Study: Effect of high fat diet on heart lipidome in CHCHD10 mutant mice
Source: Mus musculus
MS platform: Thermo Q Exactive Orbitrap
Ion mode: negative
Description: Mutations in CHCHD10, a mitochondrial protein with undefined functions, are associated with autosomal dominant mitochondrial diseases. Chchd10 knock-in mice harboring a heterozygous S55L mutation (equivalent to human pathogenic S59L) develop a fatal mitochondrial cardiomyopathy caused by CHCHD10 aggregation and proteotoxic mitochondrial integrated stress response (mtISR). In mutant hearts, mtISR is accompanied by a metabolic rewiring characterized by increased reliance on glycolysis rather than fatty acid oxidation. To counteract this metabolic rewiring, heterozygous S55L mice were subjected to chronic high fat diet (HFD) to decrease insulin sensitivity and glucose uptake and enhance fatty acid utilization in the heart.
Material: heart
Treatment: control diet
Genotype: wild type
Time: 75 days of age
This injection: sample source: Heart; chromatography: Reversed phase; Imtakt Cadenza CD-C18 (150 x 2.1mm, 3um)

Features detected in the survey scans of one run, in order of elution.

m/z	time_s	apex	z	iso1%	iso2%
214.8804	12	6.1e4	-	-	-
304.9146	73	1.1e5	-	-	-
242.9438	94	4.9e4	-	-	-
687.0519	107	4.9e5	1	21	6
628.0572	107	2.2e5	1	19	-
703.0182	107	2.2e5	-	-	-
709.0339	107	1.7e5	1	23	-
718.9893	107	7.3e4	-	-	-
771.0053	107	7.0e4	1	21	-
717.9840	107	4.8e4	-	-	-
720.9900	108	8.6e4	-	-	-
580.0473	108	8.1e4	-	-	-
670.0489	108	7.5e4	-	-	-
293.1764	108	6.9e4	-	-	-
690.0282	108	6.2e4	-	-	-
806.1333	108	5.0e4	-	-	-
784.1510	109	5.7e5	1	32	7
560.0816	109	3.6e5	-	-	-
613.1405	109	3.0e5	-	-	-
325.0149	109	2.1e5	-	-	-
325.1848	109	1.8e5	1	21	-
565.0484	109	1.8e5	1	18	-
332.0311	109	1.7e5	2	25	-
339.2003	109	1.1e5	-	-	-
571.1304	109	8.5e4	-	-	-
629.1355	109	8.0e4	-	-	-
556.0487	109	7.6e4	-	-	-
297.1534	109	7.1e4	-	-	-
405.0740	109	5.5e4	-	-	-
686.1426	110	6.2e5	1	28	-
540.0537	110	5.1e5	1	13	-
728.1533	110	4.3e5	1	27	-
533.1060	110	3.6e5	1	22	-
333.0595	110	3.5e5	-	-	-
716.0809	110	2.9e5	-	-	-
231.9317	110	2.9e5	-	-	-
336.0164	110	2.7e5	1	11	-
239.0345	110	2.7e5	-	-	-
311.1691	110	2.6e5	1	17	-
445.0534	110	2.3e5	-	-	-
574.0595	110	1.8e5	-	-	-
542.0710	110	1.8e5	-	-	-
662.1023	110	1.8e5	1	29	-
600.1121	110	1.7e5	-	-	-
476.0141	110	1.5e5	-	-	-
572.1148	110	1.2e5	-	-	-
683.0795	110	9.1e4	-	-	-
555.0851	110	9.0e4	-	-	-
1466.9747	110	8.8e4	-	-	-
447.9816	110	8.3e4	-	-	-
588.0759	110	6.6e4	-	-	-
257.1146	110	6.5e4	-	-	-
428.0268	110	6.3e4	-	-	-
390.8709	110	5.6e4	-	-	-
362.8757	110	5.3e4	-	-	-
290.1724	110	5.2e4	-	-	-
259.0225	112	6.5e5	-	-	-
731.0750	112	5.5e5	-	-	-
653.1404	112	5.1e5	-	-	-
362.0510	112	4.7e5	1	10	-
300.0398	112	3.4e5	-	-	-
323.0288	112	3.3e5	-	-	-
519.0533	112	2.9e5	-	-	-
229.0118	112	2.8e5	-	-	-
302.0551	112	2.8e5	-	-	-
298.0240	112	2.4e5	-	-	-
711.2209	112	2.1e5	1	36	-
732.0546	112	2.1e5	-	-	-
236.0236	112	2.0e5	-	-	-
325.1077	112	1.8e5	-	-	-
308.0989	112	1.6e5	-	-	-
253.0502	112	1.6e5	-	-	-
298.0699	112	1.4e5	-	-	-
783.0887	112	1.2e5	-	-	-
360.0716	112	1.1e5	-	-	-
444.0340	112	9.6e4	-	-	-
220.0285	112	9.4e4	-	-	-
272.0543	112	8.4e4	-	-	-
233.1550	112	7.8e4	1	19	-
644.0343	112	7.6e4	-	-	-
611.1446	112	6.5e4	-	-	-
1566.9677	112	6.3e4	-	-	-
630.0624	112	5.8e4	-	-	-
225.0994	113	4.6e5	-	-	-
252.0661	113	2.4e5	-	-	-
503.1621	113	1.9e5	-	-	-
254.0341	113	1.6e5	-	-	-
243.0275	113	1.3e5	-	-	-
368.0382	113	1.2e5	-	-	-
1366.9804	113	1.0e5	-	-	-
274.1776	113	8.2e4	-	-	-
340.9889	113	5.4e4	-	-	-
300.0490	113	4.8e4	-	-	-
376.0665	113	4.6e4	-	-	-
242.0802	114	6.6e5	-	-	-
302.1012	114	6.3e5	-	-	-
498.0052	114	5.6e5	-	-	-
369.0218	114	5.2e5	-	-	-
513.9786	114	3.8e5	-	-	-
535.9610	114	2.5e5	-	-	-
